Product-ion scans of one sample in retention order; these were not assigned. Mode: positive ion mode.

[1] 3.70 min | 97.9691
mz,intensity
77.999,43
82.996,9
86.012,6
87.004,100
87.074,5
96.011,27
97.969,13

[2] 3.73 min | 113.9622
mz,intensity
90.948,48
91.002,2
100.944,36
108.958,3
113.964,100

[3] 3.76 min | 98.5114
mz,intensity
77.910,9
78.000,20
82.996,14
86.007,8
87.004,100
88.008,11
88.954,9
89.940,6
90.946,5
96.008,22
97.010,13

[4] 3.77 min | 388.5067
mz,intensity
162.015,70
185.965,70
195.933,98
200.106,63
210.931,63
237.106,67
255.114,81
255.909,100
263.956,88
265.936,70
326.985,70
332.992,84
336.843,72
345.233,88
347.008,67
347.903,70
364.977,70
378.001,70

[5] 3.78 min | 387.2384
mz,intensity
99.987,16
115.960,18
122.961,14
228.791,15
229.918,16
229.938,16
260.898,16
283.329,20
289.949,15
290.933,14
312.941,13
343.873,16
344.371,13
351.819,20
357.000,32
365.884,25
367.993,14
387.238,100

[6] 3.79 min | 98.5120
mz,intensity
77.998,30
81.939,5
82.998,22
86.009,4
87.004,100
87.063,5
88.003,17
90.946,6
90.990,8
95.011,3
95.987,4
96.010,29
97.004,7

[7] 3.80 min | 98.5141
mz,intensity
77.999,38
82.997,6
87.003,100
90.935,4
96.009,23

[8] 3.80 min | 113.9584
mz,intensity
81.998,3
90.947,100
99.941,5
100.943,83
101.942,5
102.013,4
108.956,4

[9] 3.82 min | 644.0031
mz,intensity
162.920,62
214.919,59
282.875,67
316.811,67
368.254,64
407.088,76
411.657,71
422.754,71
433.167,62
444.865,69
499.871,67
540.600,74
540.909,67
568.720,69
597.496,71
600.836,79
633.856,62
641.505,100

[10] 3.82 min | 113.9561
mz,intensity
90.947,100
100.943,65
108.961,7

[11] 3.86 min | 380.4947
mz,intensity
110.950,14
113.967,11
115.959,100
117.961,10
133.970,22
221.938,9
297.962,10
316.855,9
325.980,15
326.995,13
341.041,11
346.992,14
347.997,15
355.192,15
357.000,19
357.841,11
359.100,22
378.003,9

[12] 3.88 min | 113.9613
mz,intensity
87.091,1
90.947,39
99.957,2
100.943,30
101.949,1
108.957,3
113.963,100

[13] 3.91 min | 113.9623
mz,intensity
90.947,44
100.943,25
108.957,5
113.963,100

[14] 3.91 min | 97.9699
mz,intensity
77.998,22
82.993,9
87.004,100
88.004,10
90.946,5
96.008,29

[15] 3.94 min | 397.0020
mz,intensity
113.964,20
115.960,100
133.969,17
169.063,16
204.031,34
220.027,46
222.024,20
254.926,20
267.992,19
346.992,23
347.989,28
356.997,25
366.018,16
366.998,71
367.994,19
376.001,14
377.002,98
397.006,26

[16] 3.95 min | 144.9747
mz,intensity
121.966,100
122.018,4
123.963,3
131.961,52
132.967,4

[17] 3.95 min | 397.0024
mz,intensity
115.960,100
133.969,23
204.974,12
229.926,10
245.938,9
247.934,15
252.930,7
295.981,12
316.979,8
336.992,11
347.995,8
356.998,32
357.998,10
366.998,67
375.962,9
376.000,13
377.004,55
397.005,17

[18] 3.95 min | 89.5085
mz,intensity
77.998,36
82.997,12
86.005,3
87.004,100

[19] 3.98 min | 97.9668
mz,intensity
77.002,10
78.000,5
82.997,7
87.003,100
87.897,6
90.949,8
96.010,19
97.969,14

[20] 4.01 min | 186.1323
mz,intensity
75.025,12
76.026,7
79.029,7
85.045,6
99.063,21
118.970,12
127.093,29
127.978,16
134.014,7
143.955,28
145.104,57
145.929,7
161.976,8
163.114,100
163.939,18
164.984,9
181.125,20
186.130,22

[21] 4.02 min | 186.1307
mz,intensity
75.038,4
89.040,4
113.965,7
117.980,8
127.093,23
127.972,5
128.953,6
142.964,5
143.960,16
143.992,4
145.103,38
145.933,14
146.103,10
146.960,7
163.115,100
163.942,8
181.124,9
181.951,10

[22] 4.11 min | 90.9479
mz,intensity
75.997,8
77.998,22
79.000,16
79.997,18
82.997,12
83.994,18
87.004,100
88.005,9
88.020,8

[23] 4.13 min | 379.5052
mz,intensity
115.960,100
131.008,15
131.974,16
133.968,46
153.088,12
178.867,11
247.935,24
325.985,23
332.998,11
334.903,13
335.166,15
346.993,31
347.986,18
355.189,18
356.991,27
359.705,12
366.994,54
374.794,11

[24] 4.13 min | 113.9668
mz,intensity
89.962,1
90.947,42
100.942,26
108.957,6
113.964,100

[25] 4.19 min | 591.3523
mz,intensity
178.080,3
191.087,9
218.111,5
233.130,11
278.191,100
279.195,23

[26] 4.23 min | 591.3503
mz,intensity
191.084,6
233.132,15
278.148,4
278.191,100
279.195,20
280.200,3

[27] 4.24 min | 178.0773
mz,intensity
87.904,12
91.055,12
117.072,9
119.049,11
126.966,12
129.933,11
133.107,15
134.954,17
146.970,9
149.011,16
155.034,13
157.969,9
158.961,9
159.000,10
164.987,11
166.967,12
176.062,9
178.079,100

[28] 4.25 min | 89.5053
mz,intensity
77.999,34
82.996,9
86.007,4
87.004,100

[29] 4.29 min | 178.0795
mz,intensity
91.053,7
93.074,7
97.968,8
106.085,6
113.989,13
119.049,26
129.066,8
134.920,6
134.954,17
141.048,14
141.976,10
163.114,6
176.060,6
178.079,100

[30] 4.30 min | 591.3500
mz,intensity
191.086,6
233.132,13
278.191,100
279.194,15

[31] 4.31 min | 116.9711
mz,intensity
74.936,100
90.949,28
94.941,81
102.945,60
106.988,52
111.960,49
116.969,88

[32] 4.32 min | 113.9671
mz,intensity
90.947,33
95.087,1
100.917,1
100.944,24
101.942,2
108.957,4
113.964,100

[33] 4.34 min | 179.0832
mz,intensity
91.053,8
93.972,7
95.975,14
99.047,5
111.967,5
113.961,6
119.049,16
132.000,5
137.961,4
141.938,7
141.960,5
157.981,6
160.992,5
168.979,4
176.177,7
177.072,10
179.086,100

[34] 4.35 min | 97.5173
mz,intensity
74.952,4
77.999,36
82.994,5
84.946,3
86.007,10
87.004,100
90.949,6
94.013,5
95.994,5
96.008,35

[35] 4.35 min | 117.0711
mz,intensity
77.003,7
77.015,7
91.053,4
91.084,6
91.948,4
92.951,7
94.944,7
95.013,5
100.944,5
110.957,4
115.057,15
117.070,100

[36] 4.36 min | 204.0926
mz,intensity
97.967,16
112.954,16
116.975,13
123.119,22
131.961,14
148.901,17
153.130,14
156.947,14
163.048,13
165.069,14
167.090,15
174.966,16
175.925,13
180.998,22
186.953,19
190.075,15
202.080,62
204.092,100

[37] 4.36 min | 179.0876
mz,intensity
95.973,4
98.965,4
111.972,4
115.966,8
128.947,5
133.974,5
134.959,7
136.909,5
139.952,4
152.060,5
152.966,5
162.908,5
165.153,8
175.915,4
179.084,100

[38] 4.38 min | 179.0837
mz,intensity
88.013,6
88.954,8
91.055,12
95.973,5
104.134,10
118.959,6
119.049,25
134.955,18
152.966,5
157.976,6
158.927,4
160.991,5
172.954,6
173.116,5
179.083,100

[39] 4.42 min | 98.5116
mz,intensity
77.999,45
82.994,7
87.004,100
88.002,11
96.009,15
96.956,4
97.007,10

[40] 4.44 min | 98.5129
mz,intensity
77.997,37
86.005,7
87.004,100
88.023,5
90.945,5
96.010,20
97.006,16

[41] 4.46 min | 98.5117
mz,intensity
77.998,30
78.997,7
82.997,8
86.009,19
87.004,100
88.003,9
88.945,9
89.963,6
96.008,24

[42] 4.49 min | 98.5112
mz,intensity
77.999,32
79.976,3
82.993,14
87.004,100
87.048,6
90.010,6
90.948,6
92.000,6
96.011,17
96.999,8

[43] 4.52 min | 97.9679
mz,intensity
77.002,8
77.999,12
78.998,9
82.996,13
86.006,6
87.004,100
90.987,4
95.013,6
96.007,5
97.968,27

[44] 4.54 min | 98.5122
mz,intensity
77.997,43
78.016,13
78.097,5
79.999,8
82.997,8
87.003,100
87.096,5
88.005,11
96.010,52
96.996,33

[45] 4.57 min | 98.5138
mz,intensity
77.960,5
77.998,24
78.995,3
82.997,8
87.003,100
87.097,3
88.002,12
90.012,5
96.009,45
97.009,5

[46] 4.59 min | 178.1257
mz,intensity
91.054,5
100.968,8
119.049,21
126.021,10
131.003,12
134.956,11
135.925,5
135.955,7
158.977,6
161.989,7
162.898,5
178.122,100

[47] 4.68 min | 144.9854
mz,intensity
103.958,7
119.979,4
121.966,100
122.966,4
123.964,4
131.961,70
132.963,5
144.981,45

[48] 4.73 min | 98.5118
mz,intensity
77.998,33
78.994,4
79.996,6
87.005,100
90.007,4
90.988,5
96.009,16
97.006,7

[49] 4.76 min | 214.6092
mz,intensity
90.904,11
97.102,10
113.095,8
115.048,9
131.930,100
131.977,8
133.926,28
149.940,42
167.081,17
167.950,11
172.956,43
180.102,12
185.072,12
185.090,14
189.105,12
190.964,10
194.094,12
213.070,10

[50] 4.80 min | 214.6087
mz,intensity
85.102,17
114.039,11
131.929,100
133.932,18
149.941,21
151.939,13
171.087,20
172.957,19
184.091,11
185.092,25
189.099,11
195.050,15
197.079,11
197.155,15
203.101,20
204.120,17
212.114,11
213.103,14

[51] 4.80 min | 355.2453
mz,intensity
115.961,7
129.067,7
133.971,11
152.962,6
153.041,7
201.861,6
205.002,8
218.775,5
244.098,7
278.924,6
291.025,8
291.884,7
313.980,6
337.023,7
337.230,7
340.228,7
348.999,6
355.248,100

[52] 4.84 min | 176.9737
mz,intensity
119.048,100
124.965,37
135.925,58
141.061,49
149.013,22
152.972,33
156.075,33
156.954,38
158.969,37
165.979,32

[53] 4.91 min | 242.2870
mz,intensity
84.960,5
85.100,8
115.981,7
127.072,6
127.152,10
158.978,8
162.040,8
165.059,8
177.945,5
179.117,5
186.109,8
202.888,5
211.985,9
215.094,7
219.973,5
230.848,5
231.879,5
242.283,100

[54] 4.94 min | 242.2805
mz,intensity
74.928,68
85.099,62
107.060,65
116.970,54
132.964,65
142.080,95
157.978,62
158.950,43
159.971,62
160.961,100
169.063,54
186.216,51
198.092,54
201.976,57
202.925,95
204.946,68
213.092,89
237.286,68

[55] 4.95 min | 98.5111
mz,intensity
77.998,58
82.996,9
86.005,9
87.004,100
88.009,5
90.947,6
90.987,9
96.007,24
97.010,17

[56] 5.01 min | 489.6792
mz,intensity
184.112,8
212.108,9
268.097,56
269.100,11
280.065,17
298.075,20
305.082,4
314.087,6
316.086,11
319.098,13
328.103,18
333.114,44
334.106,5
342.118,40
343.121,4
370.095,4
388.107,4
489.679,100

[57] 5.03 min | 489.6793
mz,intensity
184.112,7
212.108,8
268.097,49
269.101,11
280.065,15
298.076,16
305.082,4
314.087,4
316.086,10
319.098,11
328.102,15
333.113,43
334.107,5
342.118,37
343.121,5
370.097,4
388.107,4
489.680,100

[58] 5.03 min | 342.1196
mz,intensity
184.112,19
185.116,3
212.107,15
268.097,100
269.101,18
314.048,4
326.047,3
327.086,5
328.029,3
340.102,7

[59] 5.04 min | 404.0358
mz,intensity
184.112,13
212.106,19
268.097,100
269.099,18
286.108,6
336.121,3
376.004,6
404.037,50

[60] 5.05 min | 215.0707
mz,intensity
113.963,60
116.972,8
131.929,50
131.974,10
132.930,11
133.928,16
141.995,10
149.939,20
151.939,11
160.006,14
166.064,9
184.112,57
191.033,16
200.037,100
204.065,8
206.063,8
212.109,25
215.071,42

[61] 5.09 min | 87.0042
mz,intensity
76.997,4
77.998,42
82.996,7
87.004,100

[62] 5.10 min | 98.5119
mz,intensity
76.997,8
77.999,37
82.997,17
86.006,9
87.004,100
87.083,5
89.012,11
90.949,7
96.009,10
96.999,7

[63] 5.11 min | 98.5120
mz,intensity
77.999,33
79.002,5
82.995,6
86.006,3
87.004,100
90.005,5
96.009,41
97.008,7

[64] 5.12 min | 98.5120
mz,intensity
77.001,3
77.999,50
82.998,11
87.004,100
88.002,9
90.949,5
95.013,6
96.010,22

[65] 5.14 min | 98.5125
mz,intensity
77.000,4
77.998,53
78.998,4
82.000,4
82.996,3
86.006,9
87.004,100
88.006,7
89.002,4
91.981,4
95.012,4
96.008,37

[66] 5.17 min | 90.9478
mz,intensity
77.998,27
78.998,18
82.939,6
83.997,9
84.998,4
87.005,100
88.002,34
89.000,11

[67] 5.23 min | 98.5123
mz,intensity
77.000,7
77.999,45
82.997,12
87.004,100
88.006,6
89.014,8
90.948,4
92.001,6
96.010,21
97.009,20

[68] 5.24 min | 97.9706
mz,intensity
74.953,4
77.998,27
78.997,3
82.995,16
86.008,6
86.979,3
87.005,100
88.004,3
95.013,3
96.009,38
97.968,6

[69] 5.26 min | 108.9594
mz,intensity
77.002,11
78.000,55
82.997,12
86.005,5
87.004,100
90.945,10
96.009,30
99.948,19

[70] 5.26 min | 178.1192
mz,intensity
91.054,6
105.963,6
115.984,4
116.946,5
118.920,5
119.050,26
119.147,3
131.945,3
133.931,5
134.957,13
149.022,6
152.962,5
153.951,6
157.971,5
159.969,3
162.975,6
173.986,3
178.122,100

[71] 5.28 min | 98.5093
mz,intensity
74.953,4
77.998,17
86.007,10
87.004,100
90.948,4
96.009,14

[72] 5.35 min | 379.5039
mz,intensity
92.944,14
113.963,14
115.959,100
133.970,50
156.989,9
226.861,11
229.929,13
315.981,15
328.978,15
336.990,9
337.178,11
339.790,9
346.988,25
352.853,10
356.998,12
365.953,10
368.993,9
377.001,24

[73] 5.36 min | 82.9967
mz,intensity
75.497,39
77.997,100

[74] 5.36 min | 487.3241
mz,intensity
133.969,11
172.849,9
204.898,10
228.748,10
258.127,9
279.850,10
280.346,8
324.784,9
324.825,9
405.759,10
405.964,9
421.748,9
423.974,9
426.832,9
427.202,9
467.965,9
485.350,9
487.321,100

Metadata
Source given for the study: Homo sapiens
Instrument: maXis
Study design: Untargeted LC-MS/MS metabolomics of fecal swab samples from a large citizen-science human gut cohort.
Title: AmericanGut3K dataset
